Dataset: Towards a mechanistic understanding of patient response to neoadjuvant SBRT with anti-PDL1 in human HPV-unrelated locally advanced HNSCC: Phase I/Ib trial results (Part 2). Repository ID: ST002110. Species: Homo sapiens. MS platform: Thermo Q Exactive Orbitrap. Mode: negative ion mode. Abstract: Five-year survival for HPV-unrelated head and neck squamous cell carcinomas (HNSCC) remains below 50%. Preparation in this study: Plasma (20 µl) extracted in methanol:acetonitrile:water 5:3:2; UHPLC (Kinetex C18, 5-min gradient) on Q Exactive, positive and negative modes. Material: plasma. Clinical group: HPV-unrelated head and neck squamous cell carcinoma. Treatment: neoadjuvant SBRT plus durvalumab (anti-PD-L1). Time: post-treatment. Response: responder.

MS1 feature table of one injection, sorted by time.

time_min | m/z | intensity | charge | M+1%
0.05 | 162.838 | 2.4e4 | - | -
0.05 | 115.002 | 4.9e3 | - | -
0.06 | 159.067 | 6.2e3 | - | -
0.06 | 102.001 | 5.3e3 | - | -
0.06 | 194.853 | 3.8e3 | - | -
0.08 | 97.028 | 5.2e3 | - | -
0.08 | 341.999 | 5.2e3 | - | -
0.08 | 125.060 | 4.3e3 | - | -
0.08 | 213.149 | 4.1e3 | - | -
0.09 | 121.014 | 5.4e3 | - | -
0.09 | 143.035 | 3.9e3 | - | -
0.11 | 171.040 | 4.1e3 | - | -
0.12 | 133.014 | 5.8e3 | - | -
0.12 | 147.019 | 4.9e3 | - | -
0.12 | 175.025 | 3.6e3 | - | -
0.13 | 157.930 | 4.4e3 | - | -
0.13 | 153.041 | 4.3e3 | - | -
0.16 | 129.018 | 6.3e3 | - | -
0.16 | 201.077 | 4.7e3 | - | -
0.16 | 130.058 | 4.1e3 | - | -
0.16 | 186.887 | 3.9e3 | - | -
0.17 | 91.029 | 1.6e5 | - | -
0.17 | 320.886 | 6.0e3 | - | -
0.17 | 147.963 | 5.0e3 | - | -
0.17 | 171.001 | 4.8e3 | - | -
0.17 | 87.027 | 4.5e3 | - | -
0.17 | 230.881 | 4.5e3 | - | -
0.17 | 109.022 | 3.6e3 | - | -
0.18 | 294.812 | 4.7e3 | - | -
0.18 | 88.039 | 4.6e3 | - | -
0.18 | 111.038 | 4.5e3 | - | -
0.18 | 209.849 | 4.3e3 | - | -
0.18 | 147.055 | 4.3e3 | - | -
0.18 | 239.077 | 3.8e3 | - | -
0.18 | 129.988 | 3.5e3 | - | -
0.19 | 126.038 | 5.2e3 | - | -
0.19 | 108.044 | 5.7e3 | - | -
0.20 | 288.936 | 4.6e3 | - | -
0.21 | 142.040 | 5.0e3 | - | -
0.21 | 158.046 | 3.8e3 | - | -
0.22 | 121.941 | 6.2e3 | - | -
0.22 | 125.059 | 5.4e3 | - | -
0.22 | 111.044 | 5.4e3 | - | -
0.22 | 134.972 | 5.2e3 | - | -
0.23 | 150.953 | 7.1e3 | - | -
0.24 | 97.028 | 5.2e3 | - | -
0.24 | 143.035 | 5.1e3 | - | -
0.24 | 194.853 | 4.6e3 | - | -
0.25 | 173.994 | 8.1e3 | - | -
0.25 | 117.020 | 5.8e3 | - | -
0.25 | 83.995 | 5.8e3 | - | -
0.25 | 109.998 | 5.7e3 | - | -
0.25 | 227.916 | 5.4e3 | - | -
0.26 | 162.967 | 1.6e4 | - | -
0.26 | 99.007 | 1.3e4 | - | -
0.26 | 120.923 | 5.1e3 | - | -
0.26 | 201.077 | 3.9e3 | - | -
0.27 | 128.009 | 4.7e3 | - | -
0.27 | 150.001 | 4.0e3 | - | -
0.28 | 91.029 | 1.6e5 | - | -
0.28 | 130.982 | 4.8e4 | 1 | 14
0.28 | 92.928 | 1.9e4 | - | -
0.28 | 208.960 | 1.5e4 | - | -
0.28 | 118.927 | 1.1e4 | - | -
0.28 | 102.987 | 1.0e4 | - | -
0.28 | 173.117 | 6.6e3 | - | -
0.28 | 207.105 | 5.8e3 | - | -
0.28 | 117.003 | 5.7e3 | - | -
0.28 | 105.029 | 5.6e3 | - | -
0.28 | 150.946 | 5.6e3 | - | -
0.28 | 130.050 | 5.3e3 | - | -
0.28 | 124.954 | 5.2e3 | - | -
0.28 | 115.002 | 5.0e3 | - | -
0.28 | 173.056 | 4.7e3 | - | -
0.28 | 139.039 | 4.7e3 | - | -
0.29 | 159.978 | 2.0e4 | - | -
0.29 | 131.035 | 1.2e4 | - | -
0.29 | 136.893 | 1.2e4 | - | -
0.29 | 180.972 | 5.4e3 | - | -
0.29 | 165.931 | 5.3e3 | - | -
0.29 | 245.947 | 4.2e3 | - | -
0.30 | 148.938 | 6.3e3 | - | -
0.30 | 226.965 | 6.2e3 | - | -
0.30 | 147.055 | 4.9e3 | - | -
0.30 | 87.027 | 4.9e3 | - | -
0.30 | 232.921 | 4.8e3 | - | -
0.30 | 235.962 | 4.6e3 | - | -
0.31 | 222.955 | 4.8e3 | - | -
0.31 | 341.999 | 4.5e3 | - | -
0.31 | 204.966 | 5.2e3 | - | -
0.32 | 124.893 | 4.9e3 | - | -
0.34 | 158.035 | 4.7e3 | - | -
0.34 | 188.948 | 4.2e3 | - | -
0.34 | 145.024 | 4.0e3 | - | -
0.34 | 147.019 | 3.5e3 | - | -
0.35 | 159.939 | 7.0e3 | - | -
0.35 | 197.903 | 6.6e3 | - | -
0.35 | 258.916 | 5.1e3 | - | -
0.35 | 147.963 | 5.0e3 | - | -
0.35 | 126.038 | 4.5e3 | - | -
0.35 | 216.853 | 4.4e3 | - | -
0.35 | 189.888 | 4.0e3 | - | -
0.36 | 91.029 | 1.4e5 | - | -
0.36 | 192.928 | 6.3e4 | - | -
0.36 | 91.930 | 3.0e4 | - | -
0.36 | 163.951 | 2.4e4 | - | -
0.36 | 165.836 | 2.2e4 | - | -
0.36 | 147.920 | 1.4e4 | - | -
0.36 | 167.833 | 7.7e3 | - | -
0.36 | 139.907 | 6.4e3 | - | -
0.36 | 211.921 | 6.1e3 | - | -
0.36 | 151.014 | 5.9e3 | - | -
0.36 | 206.871 | 5.9e3 | - | -
0.36 | 304.914 | 5.8e3 | - | -
0.36 | 183.897 | 5.6e3 | - | -
0.36 | 125.060 | 5.0e3 | - | -
0.36 | 149.060 | 4.8e3 | - | -
0.37 | 131.035 | 1.3e4 | - | -
0.37 | 121.014 | 6.0e3 | - | -
0.37 | 161.937 | 5.3e3 | - | -
0.37 | 102.001 | 5.8e3 | - | -
0.38 | 148.014 | 6.6e3 | - | -
0.38 | 117.020 | 6.6e3 | - | -
0.38 | 141.019 | 5.1e3 | - | -
0.40 | 148.918 | 3.4e4 | - | -
0.40 | 194.853 | 5.0e3 | - | -
0.42 | 234.872 | 4.8e3 | - | -
0.43 | 243.909 | 1.6e4 | - | -
0.43 | 322.887 | 8.2e3 | - | -
0.43 | 260.916 | 7.3e3 | - | -
0.43 | 138.928 | 7.1e3 | - | -
0.43 | 124.893 | 5.9e3 | - | -
0.43 | 309.823 | 5.7e3 | - | -
0.43 | 96.027 | 5.2e3 | - | -
0.43 | 166.899 | 4.9e3 | - | -
0.43 | 68.994 | 4.9e3 | - | -
0.43 | 235.962 | 4.1e3 | - | -
0.43 | 166.025 | 4.0e3 | - | -
0.43 | 99.007 | 1.5e4 | - | -
0.43 | 217.952 | 7.1e3 | - | -
0.43 | 196.905 | 6.8e3 | - | -
0.43 | 123.007 | 5.5e3 | - | -
0.43 | 176.858 | 5.4e3 | - | -
0.43 | 177.041 | 5.3e3 | - | -
0.43 | 222.955 | 5.0e3 | - | -
0.43 | 134.972 | 4.6e3 | - | -
0.44 | 191.946 | 6.8e3 | - | -
0.44 | 192.964 | 6.4e3 | - | -
0.44 | 167.056 | 5.4e3 | - | -
0.44 | 235.973 | 5.4e3 | - | -
0.45 | 133.998 | 5.7e3 | - | -
0.46 | 177.967 | 1.4e4 | - | -
0.46 | 323.884 | 4.8e3 | - | -
0.46 | 320.886 | 4.3e3 | - | -
0.46 | 130.086 | 4.1e3 | - | -
0.47 | 121.941 | 5.2e3 | - | -
0.48 | 91.029 | 1.4e5 | - | -
0.48 | 149.936 | 9.0e4 | - | -
0.48 | 88.987 | 8.6e4 | - | -
0.48 | 146.922 | 8.6e4 | - | -
0.48 | 194.923 | 2.7e4 | - | -
0.48 | 163.839 | 2.4e4 | - | -
0.48 | 92.928 | 2.4e4 | - | -
0.48 | 131.035 | 1.3e4 | - | -
0.48 | 174.969 | 1.1e4 | - | -
0.48 | 261.914 | 8.0e3 | - | -
0.48 | 159.040 | 7.2e3 | - | -
0.48 | 167.833 | 6.8e3 | - | -
0.48 | 196.921 | 6.2e3 | - | -
0.48 | 153.066 | 6.1e3 | - | -
0.48 | 101.974 | 6.0e3 | - | -
0.48 | 102.987 | 5.9e3 | - | -
0.48 | 127.872 | 5.7e3 | - | -
0.48 | 344.005 | 5.6e3 | - | -
0.48 | 153.913 | 5.3e3 | - | -
0.48 | 174.860 | 5.3e3 | - | -
0.48 | 120.923 | 5.0e3 | - | -
0.48 | 151.061 | 5.0e3 | - | -
0.48 | 145.024 | 4.7e3 | - | -
0.48 | 258.819 | 4.3e3 | - | -
0.48 | 100.925 | 4.1e3 | - | -
0.51 | 91.029 | 1.2e5 | - | -
0.51 | 207.941 | 2.2e4 | - | -
0.51 | 221.842 | 5.1e3 | - | -
0.51 | 146.071 | 4.9e3 | - | -
0.52 | 88.986 | 6.6e4 | - | -
0.52 | 193.926 | 5.5e4 | - | -
0.52 | 130.050 | 4.8e3 | - | -
0.55 | 463.922 | 3.1e4 | - | -
0.55 | 460.924 | 6.4e4 | - | -
0.55 | 314.927 | 6.1e4 | - | -
0.55 | 106.927 | 3.6e4 | - | -
0.56 | 218.015 | 1.6e5 | - | -
0.56 | 217.016 | 1.5e5 | - | -
0.56 | 294.993 | 1.1e5 | - | -
0.56 | 460.948 | 9.4e4 | - | -
0.56 | 447.958 | 8.5e4 | - | -
0.56 | 118.943 | 7.5e4 | - | -
0.56 | 496.881 | 4.1e4 | - | -
0.57 | 437.969 | 1.0e5 | - | -
